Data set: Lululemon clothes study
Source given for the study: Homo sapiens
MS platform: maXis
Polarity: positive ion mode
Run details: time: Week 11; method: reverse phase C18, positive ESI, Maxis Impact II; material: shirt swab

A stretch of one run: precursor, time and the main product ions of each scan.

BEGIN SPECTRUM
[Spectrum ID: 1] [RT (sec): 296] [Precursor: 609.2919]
109.063; 15
125.091; 17
141.088; 17
143.108; 16
177.056; 16
209.100; 19
209.122; 19
221.085; 17
227.129; 28
275.142; 18
291.190; 17
369.226; 20
371.143; 17
491.246; 20
499.298; 17
573.390; 17
588.357; 19
589.405; 17
591.317; 17
606.314; 16
607.340; 19
609.288; 100
END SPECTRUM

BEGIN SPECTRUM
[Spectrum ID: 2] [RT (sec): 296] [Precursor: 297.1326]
75.880; 8
105.069; 11
123.081; 9
129.056; 17
133.063; 100
134.065; 15
139.052; 9
141.055; 12
147.060; 9
151.073; 9
174.124; 10
195.105; 9
201.089; 9
233.180; 9
233.226; 8
241.076; 8
261.220; 14
262.223; 10
269.140; 10
279.229; 15
281.157; 10
297.131; 40
END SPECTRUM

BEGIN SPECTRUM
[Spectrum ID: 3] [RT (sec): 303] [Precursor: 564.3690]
93.054; 29
125.097; 34
129.056; 30
135.077; 32
189.112; 57
193.121; 52
217.145; 53
228.127; 33
246.140; 30
250.146; 32
281.152; 30
283.037; 31
295.138; 38
309.213; 31
331.226; 43
359.247; 48
369.228; 79
387.237; 100
388.239; 32
510.368; 35
529.339; 52
547.346; 73
END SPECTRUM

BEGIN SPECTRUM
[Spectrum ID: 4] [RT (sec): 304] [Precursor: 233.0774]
143.068; 21
179.068; 21
213.078; 32
215.022; 16
222.087; 14
224.814; 5
233.075; 100
END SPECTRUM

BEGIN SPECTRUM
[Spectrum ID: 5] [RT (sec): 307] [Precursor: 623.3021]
125.094; 12
134.109; 12
205.162; 14
227.124; 18
239.102; 13
245.949; 13
249.158; 12
259.200; 14
267.114; 14
271.165; 13
398.137; 13
399.231; 12
437.220; 15
449.230; 12
465.186; 12
479.253; 12
519.317; 14
589.361; 13
620.379; 20
621.345; 26
621.400; 29
623.301; 100
END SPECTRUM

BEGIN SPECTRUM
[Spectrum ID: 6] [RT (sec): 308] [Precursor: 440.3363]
93.069; 14
99.080; 16
108.096; 16
111.079; 17
145.100; 13
149.124; 19
163.145; 14
165.130; 16
169.165; 15
179.105; 19
189.168; 14
198.113; 14
242.074; 17
259.165; 16
279.237; 15
310.212; 15
363.247; 14
389.177; 16
403.285; 14
411.711; 14
421.290; 15
440.337; 100
END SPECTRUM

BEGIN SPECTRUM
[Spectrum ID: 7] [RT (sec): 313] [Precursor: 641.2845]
79.058; 28
101.053; 23
192.000; 23
201.132; 23
207.033; 24
209.117; 23
227.129; 100
245.069; 68
268.168; 23
272.158; 26
281.124; 25
285.101; 23
301.093; 31
314.163; 25
324.140; 36
357.229; 23
453.180; 79
471.193; 26
472.195; 23
609.367; 25
639.334; 30
641.289; 96
END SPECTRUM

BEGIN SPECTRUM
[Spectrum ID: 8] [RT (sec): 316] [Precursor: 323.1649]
137.098; 19
151.078; 35
157.062; 20
161.061; 21
163.071; 21
165.087; 21
167.070; 20
175.077; 20
176.084; 65
183.077; 21
189.093; 22
235.201; 22
236.115; 21
243.112; 19
245.072; 23
245.250; 20
246.059; 22
260.172; 25
263.201; 19
321.202; 59
321.662; 19
323.165; 100
END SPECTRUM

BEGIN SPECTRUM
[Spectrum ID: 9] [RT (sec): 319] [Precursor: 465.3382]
99.077; 27
101.064; 27
101.094; 33
148.186; 100
157.123; 69
159.104; 28
159.146; 28
161.116; 29
169.112; 27
184.071; 34
201.126; 30
215.162; 27
219.102; 29
220.056; 29
221.145; 27
227.059; 27
233.174; 45
252.165; 34
256.150; 28
355.217; 28
463.262; 76
465.340; 62
END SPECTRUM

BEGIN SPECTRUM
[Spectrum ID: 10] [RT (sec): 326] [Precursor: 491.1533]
99.066; 5
105.035; 16
107.036; 4
149.060; 25
150.052; 5
160.990; 6
215.028; 6
267.056; 7
273.074; 4
278.163; 5
285.058; 8
288.189; 5
315.693; 5
334.097; 100
335.095; 10
371.076; 6
372.078; 7
389.097; 6
475.110; 11
475.322; 5
476.105; 8
489.280; 7
END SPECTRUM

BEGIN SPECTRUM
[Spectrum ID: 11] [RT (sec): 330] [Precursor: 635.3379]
107.088; 5
111.117; 7
125.096; 6
165.092; 5
183.104; 5
187.144; 5
227.161; 6
249.113; 15
250.112; 6
258.163; 6
305.171; 7
337.108; 11
341.158; 7
368.152; 6
447.235; 8
475.226; 10
579.367; 5
617.366; 5
633.303; 7
633.367; 9
633.529; 5
635.340; 100
END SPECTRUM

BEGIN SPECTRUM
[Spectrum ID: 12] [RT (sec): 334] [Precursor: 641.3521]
97.104; 16
163.111; 11
189.113; 13
227.128; 100
329.170; 9
345.238; 14
378.227; 9
397.221; 41
398.219; 12
415.230; 18
453.245; 38
453.290; 10
454.259; 10
455.244; 12
538.356; 9
552.284; 10
622.250; 9
623.346; 68
623.418; 9
624.348; 16
639.330; 20
639.362; 10
END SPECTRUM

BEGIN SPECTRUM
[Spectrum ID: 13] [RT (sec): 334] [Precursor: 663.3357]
123.082; 6
170.130; 7
189.112; 6
211.093; 5
249.108; 12
251.120; 6
285.081; 7
289.146; 6
307.157; 7
347.168; 5
421.270; 5
435.236; 5
437.217; 7
475.235; 15
476.235; 5
477.256; 7
545.339; 5
647.399; 6
661.308; 5
661.361; 10
661.399; 7
663.336; 100
END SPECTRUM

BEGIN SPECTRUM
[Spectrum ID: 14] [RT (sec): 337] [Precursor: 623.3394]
97.102; 11
105.114; 11
209.113; 21
210.130; 15
221.104; 9
223.167; 11
227.128; 18
228.111; 12
259.174; 11
267.158; 15
267.939; 11
327.223; 10
349.964; 10
397.240; 12
407.197; 10
409.245; 10
435.232; 23
437.213; 29
480.337; 10
621.332; 12
621.378; 22
623.338; 100
END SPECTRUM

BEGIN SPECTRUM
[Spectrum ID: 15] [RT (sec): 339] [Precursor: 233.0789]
91.049; 20
201.118; 14
215.136; 21
233.080; 100
END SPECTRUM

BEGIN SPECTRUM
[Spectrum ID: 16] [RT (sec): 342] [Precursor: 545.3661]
95.083; 5
111.085; 5
125.098; 4
153.087; 4
167.109; 4
184.075; 7
185.076; 4
187.149; 5
231.208; 6
233.068; 5
245.141; 6
259.168; 6
287.234; 4
406.719; 6
433.733; 4
503.324; 9
525.403; 4
527.090; 5
528.363; 5
529.273; 5
543.335; 6
545.366; 100
END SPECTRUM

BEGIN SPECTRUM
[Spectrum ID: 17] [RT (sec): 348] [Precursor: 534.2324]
99.045; 25
113.057; 25
149.060; 100
193.058; 25
193.088; 60
209.153; 25
223.128; 24
229.196; 24
251.118; 25
255.154; 27
274.215; 33
291.118; 25
307.116; 94
308.118; 35
325.241; 23
348.227; 24
355.162; 28
367.182; 32
419.176; 30
517.198; 28
531.366; 40
534.233; 50
END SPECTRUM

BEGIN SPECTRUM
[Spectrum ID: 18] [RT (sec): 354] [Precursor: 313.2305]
81.079; 18
123.110; 20
126.067; 19
127.154; 17
139.129; 16
149.060; 48
153.090; 17
155.107; 18
160.120; 24
161.031; 20
185.011; 18
209.193; 19
211.063; 17
219.159; 22
251.123; 22
263.120; 24
265.188; 17
277.267; 31
278.219; 19
295.217; 21
311.206; 19
313.234; 100
END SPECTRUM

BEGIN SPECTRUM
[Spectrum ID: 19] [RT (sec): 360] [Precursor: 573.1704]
143.111; 2
149.073; 2
187.146; 2
207.179; 1
227.124; 2
233.078; 3
269.173; 2
272.125; 1
277.142; 2
301.066; 2
313.277; 2
331.187; 2
343.158; 2
345.301; 1
380.715; 2
381.098; 2
418.732; 2
451.132; 5
555.361; 2
556.279; 2
570.232; 1
573.174; 100
END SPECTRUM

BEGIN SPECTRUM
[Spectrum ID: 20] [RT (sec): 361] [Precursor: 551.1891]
105.034; 11
107.088; 23
115.088; 15
147.081; 13
149.059; 100
150.060; 12
151.116; 14
164.081; 15
174.133; 13
180.104; 13
193.088; 48
249.108; 24
297.167; 15
299.127; 12
303.223; 12
333.095; 16
341.102; 48
342.101; 15
431.258; 14
549.312; 14
549.342; 30
549.380; 15
END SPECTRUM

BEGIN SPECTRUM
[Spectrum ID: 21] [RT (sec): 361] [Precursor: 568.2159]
105.033; 19
143.107; 27
149.010; 16
149.060; 100
155.125; 18
182.093; 17
185.142; 25
189.122; 18
193.085; 47
195.101; 17
221.155; 20
223.090; 18
243.166; 23
341.103; 69
401.261; 20
453.343; 26
454.359; 18
466.292; 18
486.244; 21
565.289; 41
565.297; 28
566.430; 19
END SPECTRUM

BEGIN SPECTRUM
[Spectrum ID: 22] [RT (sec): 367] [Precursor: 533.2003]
105.033; 19
160.992; 31
163.075; 45
189.113; 14
192.135; 17
211.139; 14
299.144; 14
301.114; 27
304.896; 15
308.670; 14
319.050; 20
362.128; 100
362.719; 14
363.124; 15
375.196; 14
381.100; 16
391.309; 14
399.121; 18
503.134; 26
504.481; 17
521.149; 36
531.333; 14
END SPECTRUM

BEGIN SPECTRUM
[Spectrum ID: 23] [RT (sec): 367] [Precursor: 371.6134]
95.093; 24
105.032; 23
131.086; 19
137.131; 23
143.111; 29
163.076; 100
164.080; 47
199.137; 20
224.985; 24
229.998; 19
233.217; 21
236.985; 18
263.252; 20
268.258; 22
279.237; 20
292.288; 18
295.051; 18
309.100; 21
334.168; 20
338.254; 20
351.202; 23
355.210; 27
END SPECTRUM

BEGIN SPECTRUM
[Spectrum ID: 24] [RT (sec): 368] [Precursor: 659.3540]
95.085; 9
123.108; 11
126.100; 9
133.066; 9
135.121; 11
163.075; 18
191.151; 9
213.108; 9
225.143; 9
295.254; 9
311.127; 9
311.201; 9
317.213; 15
365.063; 9
365.136; 100
366.142; 38
367.142; 17
385.254; 9
453.335; 15
455.354; 11
641.435; 10
657.366; 9
END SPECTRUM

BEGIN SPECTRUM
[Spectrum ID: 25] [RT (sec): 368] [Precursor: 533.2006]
105.036; 20
163.074; 20
178.118; 16
190.109; 28
215.145; 17
245.140; 15
249.070; 17
269.140; 14
301.112; 15
319.041; 16
322.237; 16
335.184; 15
353.247; 18
362.127; 100
389.699; 16
399.111; 21
433.198; 17
503.136; 26
504.137; 24
521.147; 15
522.151; 22
528.000; 19
END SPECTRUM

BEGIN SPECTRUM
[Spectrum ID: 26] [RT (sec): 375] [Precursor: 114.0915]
114.060; 21
114.092; 100
END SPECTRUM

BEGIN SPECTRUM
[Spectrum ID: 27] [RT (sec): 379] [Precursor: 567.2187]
91.055; 16
133.086; 20
147.117; 12
149.061; 16
161.048; 14
165.097; 12
174.072; 15
183.082; 14
197.124; 13
219.112; 15
247.018; 15
255.160; 17
261.168; 14
277.091; 12
283.160; 12
289.258; 13
347.111; 28
399.251; 13
445.181; 25
555.977; 16
564.407; 17
567.222; 100
END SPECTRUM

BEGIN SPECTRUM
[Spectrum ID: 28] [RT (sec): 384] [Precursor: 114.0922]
111.516; 27
114.091; 100
END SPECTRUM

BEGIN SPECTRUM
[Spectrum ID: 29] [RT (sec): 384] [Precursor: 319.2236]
189.807; 2
191.138; 8
203.066; 7
214.119; 11
219.137; 6
227.115; 8
275.216; 5
283.242; 9
285.270; 5
297.161; 8
300.203; 8
304.188; 5
317.005; 4
319.224; 100
END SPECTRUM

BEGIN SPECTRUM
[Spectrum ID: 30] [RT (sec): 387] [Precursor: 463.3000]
107.084; 11
108.079; 12
133.088; 13
139.111; 15
143.140; 10
147.134; 14
151.096; 10
161.119; 11
162.942; 11
163.001; 13
175.062; 11
213.094; 10
218.197; 12
273.236; 12
283.178; 12
295.237; 12
315.177; 13
333.201; 11
380.337; 12
403.317; 14
421.258; 13
463.306; 100
END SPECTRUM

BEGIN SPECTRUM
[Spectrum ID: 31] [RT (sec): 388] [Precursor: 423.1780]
102.850; 13
109.096; 10
141.124; 16
177.112; 13
179.180; 16
181.110; 13
217.148; 11
237.056; 10
244.176; 12
261.218; 10
269.104; 15
269.153; 10
280.238; 11
301.143; 13
309.118; 11
309.300; 13
324.324; 40
326.265; 11
405.287; 17
408.288; 15
421.340; 23
423.181; 100
END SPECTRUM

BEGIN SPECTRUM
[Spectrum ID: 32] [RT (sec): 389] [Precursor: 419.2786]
85.101; 19
103.076; 17
163.074; 11
163.112; 12
164.077; 14
187.032; 17
197.004; 20
199.008; 14
207.072; 12
215.013; 12
228.183; 15
263.255; 12
293.095; 12
308.215; 14
319.273; 15
352.696; 14
359.857; 19
371.206; 12
378.083; 14
397.752; 18
417.240; 17
419.277; 100
END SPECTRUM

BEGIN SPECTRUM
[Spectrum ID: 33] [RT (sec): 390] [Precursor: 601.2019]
107.086; 3
117.086; 3
133.086; 5
135.116; 3
173.151; 4
198.099; 3
224.042; 3
227.134; 5
233.077; 14
263.165; 3
289.140; 5
338.233; 3
381.095; 9
394.146; 4
415.255; 3
435.359; 3
479.171; 7
480.174; 4
515.323; 3
598.415; 4
599.353; 4
601.204; 100
END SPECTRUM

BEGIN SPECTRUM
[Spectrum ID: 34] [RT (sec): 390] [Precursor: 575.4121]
149.059; 5
163.076; 16
171.106; 8
188.098; 5
201.172; 7
203.128; 7
228.132; 8
241.143; 7
262.113; 5
279.117; 5
293.218; 5
329.278; 7
353.227; 5
367.132; 6
371.238; 10
399.307; 5
429.245; 9
516.807; 5
555.358; 12
557.392; 5
573.402; 18
575.413; 100
END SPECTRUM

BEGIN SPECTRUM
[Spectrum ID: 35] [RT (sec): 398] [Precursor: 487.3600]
95.087; 2
133.088; 3
177.112; 3
178.120; 2
183.209; 2
186.132; 2
211.107; 2
215.186; 2
221.140; 2
237.142; 2
257.191; 2
275.195; 2
288.180; 2
307.241; 2
391.286; 2
395.216; 2
413.281; 3
444.710; 2
459.266; 2
464.174; 2
467.363; 2
487.361; 100
END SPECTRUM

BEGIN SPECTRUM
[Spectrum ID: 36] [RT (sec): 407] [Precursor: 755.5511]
97.065; 7
99.080; 38
100.084; 7
101.097; 10
115.076; 15
117.091; 14
157.123; 100
158.126; 21
159.137; 10
175.132; 24
215.164; 49
233.174; 25
251.185; 9
273.208; 24
291.213; 25
331.246; 12
349.253; 13
389.281; 8
751.515; 38
752.521; 91
753.523; 57
755.549; 14
END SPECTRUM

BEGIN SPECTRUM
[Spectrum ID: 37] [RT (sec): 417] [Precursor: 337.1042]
97.104; 14
124.089; 6
159.013; 9
165.102; 12
169.030; 8
179.105; 6
193.066; 7
193.094; 8
221.139; 8
245.191; 8
262.303; 6
279.097; 7
288.971; 12
291.227; 6
295.134; 8
309.104; 11
311.233; 9
318.146; 7
335.250; 10
337.107; 100
END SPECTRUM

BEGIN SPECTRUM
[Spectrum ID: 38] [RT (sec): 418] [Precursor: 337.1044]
76.893; 2
91.863; 8
95.097; 15
97.004; 9
165.100; 6
221.214; 6
252.993; 9
291.153; 9
319.274; 7
321.199; 9
321.284; 4
327.338; 2
335.120; 6
335.185; 5
335.309; 7
337.103; 100
END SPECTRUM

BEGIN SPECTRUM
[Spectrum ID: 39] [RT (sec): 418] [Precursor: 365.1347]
109.107; 24
115.118; 27
127.100; 32
151.084; 33
167.092; 19
175.012; 30
176.083; 16
189.004; 16
199.028; 23
212.864; 16
227.028; 18
275.179; 16
290.290; 24
299.127; 24
329.677; 32
339.174; 29
347.336; 18
349.295; 19
363.046; 19
363.179; 17
363.255; 27
365.139; 100
END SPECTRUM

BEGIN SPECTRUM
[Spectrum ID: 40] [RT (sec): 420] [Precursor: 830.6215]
81.025; 10
81.068; 10
99.081; 13
109.065; 9
111.077; 8
115.078; 20
157.122; 46
158.127; 25
161.135; 9
165.128; 9
177.112; 10
215.163; 15
273.195; 11
274.218; 8
310.198; 9
311.205; 9
421.740; 12
477.339; 9
580.400; 9
644.431; 9
793.525; 18
830.619; 100
END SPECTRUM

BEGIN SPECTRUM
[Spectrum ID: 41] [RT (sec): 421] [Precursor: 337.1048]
121.101; 15
164.159; 3
165.146; 18
169.154; 10
202.224; 19
209.089; 11
223.167; 9
285.141; 15
303.708; 12
315.180; 8
322.080; 13
335.228; 7
335.268; 16
337.104; 100
END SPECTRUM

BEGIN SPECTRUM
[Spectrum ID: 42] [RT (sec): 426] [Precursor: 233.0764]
109.065; 19
185.128; 31
188.003; 26
215.144; 27
233.079; 100
END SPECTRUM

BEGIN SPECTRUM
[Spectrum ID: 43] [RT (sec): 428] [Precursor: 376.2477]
111.118; 14
115.109; 13
177.035; 13
203.111; 15
232.101; 14
232.135; 13
233.003; 11
233.134; 21
245.066; 12
249.099; 18
252.061; 11
264.867; 21
314.670; 13
337.327; 14
339.133; 11
347.167; 17
347.230; 15
348.174; 11
349.174; 12
356.961; 15
358.200; 11
376.247; 100
END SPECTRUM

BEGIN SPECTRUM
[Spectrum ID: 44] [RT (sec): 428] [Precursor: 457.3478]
89.055; 9
105.069; 11
121.105; 9
133.085; 9
147.069; 10
150.122; 9
157.077; 9
159.118; 9
177.113; 10
197.222; 9
221.140; 8
245.228; 8
261.265; 13
263.074; 9
307.177; 9
342.198; 8
347.152; 9
351.682; 8
360.196; 10
439.351; 8
449.302; 15
457.349; 100
END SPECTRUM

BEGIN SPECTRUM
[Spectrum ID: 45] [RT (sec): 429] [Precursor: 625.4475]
125.062; 27
133.089; 31
137.095; 38
137.130; 31
171.111; 33
188.112; 32
227.143; 32
264.188; 27
298.269; 28
319.258; 32
332.240; 28
379.303; 27
393.309; 33
419.328; 50
420.323; 43
437.340; 100
438.344; 30
545.404; 46
604.458; 27
611.464; 32
623.444; 34
625.448; 63
END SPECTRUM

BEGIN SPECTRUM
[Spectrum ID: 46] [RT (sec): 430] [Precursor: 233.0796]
101.074; 25
142.999; 19
185.024; 15
197.088; 21
233.078; 100
END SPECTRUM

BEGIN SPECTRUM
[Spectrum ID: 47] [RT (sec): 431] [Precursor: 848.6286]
87.048; 7
89.061; 7
97.100; 9
111.121; 8
133.086; 15
149.129; 7
177.106; 11
195.214; 8
227.125; 7
229.147; 9
245.141; 8
255.150; 8
309.193; 8
329.302; 8
337.097; 7
427.225; 7
587.415; 7
689.623; 8
832.623; 7
845.513; 8
846.520; 8
848.625; 100
END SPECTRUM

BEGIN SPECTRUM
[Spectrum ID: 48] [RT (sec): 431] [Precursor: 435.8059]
89.057; 51
100.119; 53
113.069; 59
125.094; 84
133.082; 76
151.098; 57
175.137; 65
177.111; 49
179.177; 69
188.101; 65
214.106; 61
233.125; 74
239.154; 57
251.139; 82
257.155; 71
285.289; 47
377.220; 55
399.286; 53
405.787; 47
413.028; 49
427.305; 100
433.331; 67
END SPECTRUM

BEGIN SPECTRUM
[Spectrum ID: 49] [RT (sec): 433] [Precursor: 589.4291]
181.120; 10
201.161; 10
205.191; 11
205.217; 13
212.150; 10
245.160; 11
262.113; 9
280.052; 9
317.167; 28
319.166; 11
319.198; 13
328.206; 14
379.064; 10
383.286; 10
384.285; 11
385.289; 9
393.202; 9
393.348; 10
411.360; 36
412.368; 9
551.387; 10
589.426; 100
END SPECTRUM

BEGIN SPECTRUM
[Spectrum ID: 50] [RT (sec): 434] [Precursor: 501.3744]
95.050; 7
97.100; 7
131.068; 8
138.084; 8
165.079; 10
165.161; 9
210.095; 8
223.187; 7
247.194; 8
267.108; 7
274.802; 8
309.682; 7
315.188; 7
355.287; 7
357.304; 7
358.302; 9
417.232; 9
461.376; 9
486.287; 8
499.360; 12
499.391; 12
501.374; 100
END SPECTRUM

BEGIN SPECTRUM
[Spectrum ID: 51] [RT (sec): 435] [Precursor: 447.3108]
81.031; 31
99.082; 40
100.086; 14
101.097; 12
115.076; 32
117.092; 100
157.122; 82
158.128; 22
159.136; 12
175.134; 55
215.164; 28
216.172; 11
233.175; 49
249.064; 14
273.209; 16
291.218; 16
407.298; 19
425.324; 15
429.272; 12
431.315; 14
445.361; 16
447.312; 26
END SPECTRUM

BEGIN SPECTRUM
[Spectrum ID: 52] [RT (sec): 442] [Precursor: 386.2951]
88.051; 8
101.095; 12
115.070; 9
115.111; 58
116.115; 17
117.092; 75
118.093; 14
135.107; 9
137.105; 14
157.127; 9
173.150; 18
175.134; 100
176.140; 10
231.198; 9
232.973; 10
233.174; 48
234.180; 9
274.204; 11
291.216; 29
357.239; 12
367.262; 14
384.310; 12
END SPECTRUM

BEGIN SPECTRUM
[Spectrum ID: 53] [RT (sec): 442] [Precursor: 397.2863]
81.031; 43
99.044; 23
108.070; 16
115.077; 22
115.111; 100
116.115; 25
117.091; 77
159.080; 13
173.129; 14
173.154; 49
174.874; 13
175.132; 59
176.134; 17
185.135; 16
191.170; 17
231.193; 19
233.172; 39
251.189; 20
301.213; 14
307.240; 24
349.264; 22
369.259; 25
END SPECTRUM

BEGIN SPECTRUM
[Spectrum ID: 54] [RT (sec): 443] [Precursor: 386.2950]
115.076; 19
115.112; 82
117.089; 100
118.091; 19
121.114; 24
125.116; 20
173.148; 19
175.132; 67
176.138; 23
177.133; 21
177.164; 19
191.178; 18
205.187; 25
233.175; 55
251.182; 29
254.892; 21
258.152; 21
292.215; 18
325.135; 19
337.107; 19
349.244; 24
366.677; 18
END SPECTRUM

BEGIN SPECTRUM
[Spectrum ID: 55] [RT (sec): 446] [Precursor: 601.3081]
81.032; 2
113.060; 2
179.066; 6
259.031; 5
271.126; 2
315.096; 26
316.101; 4
369.105; 4
384.214; 3
471.170; 5
472.152; 4
485.368; 3
489.184; 3
499.242; 10
500.242; 3
501.247; 4
527.240; 10
545.246; 8
546.254; 6
598.482; 4
599.494; 2
601.308; 100
END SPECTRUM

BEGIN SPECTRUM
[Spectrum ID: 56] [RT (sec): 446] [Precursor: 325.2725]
95.081; 49
97.096; 64
115.963; 31
183.012; 38
202.875; 35
211.202; 58
216.030; 65
218.046; 44
223.026; 45
233.907; 36
276.891; 69
281.901; 44
288.858; 25
307.257; 100
321.682; 15
323.192; 60
END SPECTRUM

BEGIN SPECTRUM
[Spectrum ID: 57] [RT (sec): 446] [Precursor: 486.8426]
87.046; 48
89.060; 100
98.091; 48
99.079; 75
133.084; 67
155.179; 84
157.123; 64
175.132; 61
177.114; 50
180.132; 48
189.096; 61
215.166; 48
235.168; 73
321.250; 48
322.737; 75
329.176; 66
353.294; 55
367.226; 52
369.772; 52
373.212; 48
481.272; 58
485.253; 52
END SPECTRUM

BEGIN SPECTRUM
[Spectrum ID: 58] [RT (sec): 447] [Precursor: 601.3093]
115.064; 40
157.127; 41
175.121; 47
185.043; 50
206.090; 41
233.171; 51
234.190; 44
244.175; 72
277.150; 41
277.250; 43
283.197; 47
302.199; 47
313.268; 47
316.108; 46
325.124; 43
327.185; 41
447.295; 47
527.239; 49
580.835; 41
582.482; 47
598.503; 51
601.303; 100
END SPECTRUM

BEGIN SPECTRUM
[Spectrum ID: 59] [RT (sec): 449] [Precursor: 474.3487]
81.030; 13
99.081; 40
115.075; 18
117.091; 48
157.122; 100
158.128; 18
175.132; 39
215.163; 14
216.166; 10
233.177; 40
234.178; 11
251.045; 41
252.051; 18
291.221; 27
292.219; 12
307.109; 26
308.123; 12
331.247; 14
363.173; 37
364.176; 19
419.240; 28
429.285; 12
END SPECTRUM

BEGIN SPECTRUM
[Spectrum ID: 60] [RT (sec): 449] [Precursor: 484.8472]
81.031; 18
99.080; 59
115.074; 29
117.093; 35
157.121; 100
175.134; 20
179.105; 20
195.136; 15
206.144; 30
211.142; 16
215.164; 48
233.176; 15
235.160; 21
256.166; 16
264.179; 27
303.222; 21
313.200; 25
356.289; 18
389.257; 16
437.391; 17
476.333; 29
484.842; 17
END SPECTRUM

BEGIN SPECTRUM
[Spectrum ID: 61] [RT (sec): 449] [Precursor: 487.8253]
81.030; 23
99.081; 25
101.094; 20
115.075; 13
116.077; 17
135.116; 14
149.141; 16
157.123; 14
158.133; 21
160.120; 18
177.112; 15
195.125; 19
201.112; 14
202.150; 14
206.143; 23
235.158; 14
245.140; 16
247.138; 18
389.240; 14
428.280; 15
485.381; 19
487.826; 100
END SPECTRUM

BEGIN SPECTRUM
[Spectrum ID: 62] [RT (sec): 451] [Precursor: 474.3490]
99.065; 20
99.081; 37
101.098; 19
115.075; 26
117.092; 25
157.123; 40
175.133; 70
233.171; 20
234.175; 21
251.047; 52
252.046; 26
273.141; 19
291.215; 36
307.110; 100
363.175; 85
364.181; 45
419.236; 93
420.241; 22
437.263; 20
454.270; 22
471.367; 19
472.371; 21
END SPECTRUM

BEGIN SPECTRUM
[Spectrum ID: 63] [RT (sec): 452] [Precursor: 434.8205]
81.031; 38
115.112; 100
117.092; 40
157.093; 15
159.124; 15
173.155; 76
174.156; 23
185.134; 32
186.121; 14
231.197; 16
232.136; 14
273.189; 21
291.183; 15
301.722; 21
312.218; 17
327.151; 16
331.208; 26
416.323; 18
418.373; 14
426.301; 17
426.809; 16
429.279; 22
END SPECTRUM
